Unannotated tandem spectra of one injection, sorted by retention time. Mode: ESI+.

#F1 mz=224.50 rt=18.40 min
Dominant (>40%): 149.024, 205.158, 159.067 | Intermediate (10-40%): 220.181, 207.169, 165.054, 219.175, 222.111, 177.054, 173.080, 73.064, 93.069, 217.109, 177.128, 57.069, 189.127, 145.100, 95.085

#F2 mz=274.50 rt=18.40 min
Dominant (>40%): 149.023 | Intermediate (10-40%): 256.298, 150.025 | Minor (<10%): 205.086, 270.313, 57.069, 270.281, 257.191, 107.071, 253.215, 121.029, 221.117

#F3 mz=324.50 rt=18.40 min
Dominant (>40%): 291.254, 304.303, 147.081 | Intermediate (10-40%): 151.097, 292.258, 133.086, 313.239, 277.216, 309.188, 89.059, 163.077, 112.895, 148.083, 306.306, 305.307, 293.215, 91.055, 321.312

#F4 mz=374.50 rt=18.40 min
Dominant (>40%): 335.280 | Intermediate (10-40%): 133.088, 163.076, 336.286, 89.060, 149.024, 195.124, 357.264, 177.113, 365.283, 239.149, 356.352 | Minor (<10%): 371.105, 366.301, 147.082, 352.320, 363.305, 229.217

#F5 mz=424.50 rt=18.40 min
Dominant (>40%): 417.264, 407.338 | Intermediate (10-40%): 418.267, 133.088, 419.258, 401.289, 409.268, 411.303, 89.061, 405.313, 177.115, 283.181, 408.331, 407.267, 421.234, 393.301, 221.152 | Minor (<10%): 412.338

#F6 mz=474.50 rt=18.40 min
Dominant (>40%): 461.288, 363.311, 467.359, 468.381 | Intermediate (10-40%): 451.359, 462.292, 401.267, 184.073, 341.017, 445.118, 463.286, 429.089, 380.336, 133.086, 466.303, 104.108, 221.083, 364.316

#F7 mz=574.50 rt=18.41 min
Dominant (>40%): 572.366, 563.200, 560.306, 561.313, 489.316 | Intermediate (10-40%): 559.469, 227.199, 571.341, 565.202, 564.206, 562.325, 184.072, 445.288, 561.486, 539.380, 556.405, 562.483, 550.344

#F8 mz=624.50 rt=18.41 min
Dominant (>40%): 610.177, 621.365, 619.483, 355.070, 611.181, 615.437, 612.173, 607.231, 617.451, 620.441 | Intermediate (10-40%): 616.447, 227.201, 601.458, 609.235, 605.368, 618.457, 622.357, 357.069

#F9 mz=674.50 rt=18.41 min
Dominant (>40%): 664.460, 665.467 | Intermediate (10-40%): 647.431, 666.466 | Minor (<10%): 429.085, 671.453, 648.443, 653.413, 666.396, 665.361, 667.401, 133.086, 277.215, 430.085, 341.020, 184.073, 657.425, 663.416

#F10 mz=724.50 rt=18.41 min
Dominant (>40%): 708.489, 709.494 | Intermediate (10-40%): 710.490, 184.074 | Minor (<10%): 691.463, 692.469, 703.570, 711.399, 277.217, 133.086, 709.402, 711.512

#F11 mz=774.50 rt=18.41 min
Dominant (>40%): 758.570, 184.073, 759.576, 752.521 | Intermediate (10-40%): 760.583, 753.520, 761.588, 754.520 | Minor (<10%): 756.548, 185.075, 737.448, 735.486, 762.584, 755.446, 757.459, 766.513, 758.214

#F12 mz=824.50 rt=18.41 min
Dominant (>40%): 817.458, 820.523, 806.557, 818.468, 184.072, 810.600, 821.526 | Intermediate (10-40%): 808.580, 819.473, 811.529, 807.564, 812.604, 816.570, 809.580, 811.600, 805.556, 804.547, 761.428

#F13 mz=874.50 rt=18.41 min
Dominant (>40%): 861.497 | Intermediate (10-40%): 862.497, 863.520, 851.582, 796.529, 863.420, 869.541, 854.571, 798.547, 858.391, 560.321, 872.328, 860.448, 851.399, 563.216, 856.552, 644.458, 864.513

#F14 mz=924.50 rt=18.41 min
Dominant (>40%): 906.510, 905.501, 922.002, 906.244, 796.520, 914.374, 782.265, 678.381, 808.288, 627.525, 922.994, 907.257, 915.489, 563.203, 560.303, 657.231, 907.471, 820.520

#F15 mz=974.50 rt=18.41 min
Dominant (>40%): 963.585, 955.419, 708.353, 967.671, 824.252, 618.444, 963.068, 964.642, 959.526, 954.624, 952.572, 571.293, 969.564, 962.171, 970.571, 900.180, 561.313, 796.541

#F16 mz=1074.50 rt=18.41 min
Dominant (>40%): 1066.522, 1052.645, 1067.237, 1062.699, 1055.626, 1074.511 | Intermediate (10-40%): 1071.387, 1068.668, 1068.030, 1065.678, 1071.555, 1070.069, 964.142, 563.204, 112.897, 1072.577, 1071.189, 1069.489

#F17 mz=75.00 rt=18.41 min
Dominant (>40%): 59.050 | Intermediate (10-40%): 69.045, 53.003 | Minor (<10%): 60.052, 61.029, 67.057, 51.022, 65.039, 60.084, 53.039, 70.065, 68.051

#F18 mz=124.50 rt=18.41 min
Dominant (>40%): 118.088, 58.066 | Intermediate (10-40%): 59.051, 59.073, 121.031, 73.065, 114.094, 65.039, 119.091, 109.075 | Minor (<10%): 122.100, 91.054, 72.081, 117.072, 93.067, 70.068, 77.040, 92.055

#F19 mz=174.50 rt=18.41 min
Dominant (>40%): 158.155, 149.024, 135.045 | Intermediate (10-40%): 135.110, 159.158, 170.099, 162.121, 133.067, 105.072, 73.067, 93.064, 163.043, 159.111, 112.897, 139.114, 107.049, 158.099, 102.095

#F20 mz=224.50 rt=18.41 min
Dominant (>40%): 149.023, 205.161 | Intermediate (10-40%): 159.066, 165.055, 141.003, 93.071, 219.177, 145.102, 177.056, 73.064, 217.107, 204.149, 222.120, 91.056, 69.068, 220.178, 211.206, 95.086

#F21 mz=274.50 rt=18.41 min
Dominant (>40%): 149.023 | Intermediate (10-40%): 150.026, 256.300 | Minor (<10%): 205.084, 270.318, 253.212, 221.122, 121.028, 57.069, 247.227, 201.043, 161.098, 257.190, 239.165, 257.303, 151.102, 203.106, 270.281

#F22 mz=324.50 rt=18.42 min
Dominant (>40%): 291.253, 304.301, 147.081, 151.096 | Intermediate (10-40%): 89.058, 313.234, 292.256, 163.075, 317.116, 133.086, 305.303, 309.186, 112.897, 281.247, 131.086, 279.230, 289.217 | Minor (<10%): 153.089

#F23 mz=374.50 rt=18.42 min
Dominant (>40%): 335.278 | Intermediate (10-40%): 133.085, 89.059, 163.075, 336.281, 149.022, 195.123, 357.260, 147.078, 239.148, 177.113, 365.148, 352.309, 366.280 | Minor (<10%): 71.084, 57.070, 365.269, 353.294

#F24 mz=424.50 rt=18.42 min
Dominant (>40%): 417.260 | Intermediate (10-40%): 407.334, 133.085, 418.267, 89.059, 401.280, 419.263, 402.260, 177.112, 221.151, 408.324, 283.178, 404.255, 413.280, 395.306, 400.338, 401.190, 411.317

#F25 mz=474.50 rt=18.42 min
Dominant (>40%): 461.290, 363.310, 451.359, 467.360 | Intermediate (10-40%): 468.386, 341.018, 462.291, 184.072, 401.270, 463.289, 133.086, 429.095, 466.308, 469.374, 380.341, 450.351, 364.316, 445.118

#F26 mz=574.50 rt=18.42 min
Dominant (>40%): 572.369, 563.205, 560.313, 489.319, 571.340, 561.318 | Intermediate (10-40%): 564.216, 559.475, 565.203, 563.336, 561.489, 227.201, 490.321, 565.352, 557.401, 539.379, 551.339, 184.075

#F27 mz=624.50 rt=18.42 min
Dominant (>40%): 610.184, 607.234, 611.184, 620.438, 619.482, 621.359, 355.071, 617.462, 615.438, 612.185 | Intermediate (10-40%): 605.383, 227.201, 609.239, 608.235, 601.462, 356.072, 616.440, 622.368

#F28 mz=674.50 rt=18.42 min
Dominant (>40%): 664.466, 665.467 | Intermediate (10-40%): 647.436, 666.466 | Minor (<10%): 665.374, 648.439, 133.087, 669.410, 429.090, 177.112, 277.218, 667.367, 670.405, 666.398, 663.413, 653.427, 657.457, 651.258

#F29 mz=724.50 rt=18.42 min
Dominant (>40%): 708.486, 709.486 | Intermediate (10-40%): 710.488, 184.074, 691.460 | Minor (<10%): 692.461, 277.221, 713.432, 703.564, 715.480, 133.085, 711.401, 709.348

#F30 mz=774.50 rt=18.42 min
Dominant (>40%): 758.572, 184.075, 759.576, 752.520 | Intermediate (10-40%): 760.581, 753.519, 761.586 | Minor (<10%): 754.518, 735.484, 185.078, 762.597, 756.540, 759.230, 737.457, 767.569, 758.228

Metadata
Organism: Homo sapiens
Mass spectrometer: TripleTOF 5600+
Run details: material: serum; method: SWATH positive mode; clinical group: NASH without carcinoma
Study: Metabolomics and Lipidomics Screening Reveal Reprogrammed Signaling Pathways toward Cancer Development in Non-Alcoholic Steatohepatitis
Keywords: NASH, HCC, Cancer, Metabolomics
Accession: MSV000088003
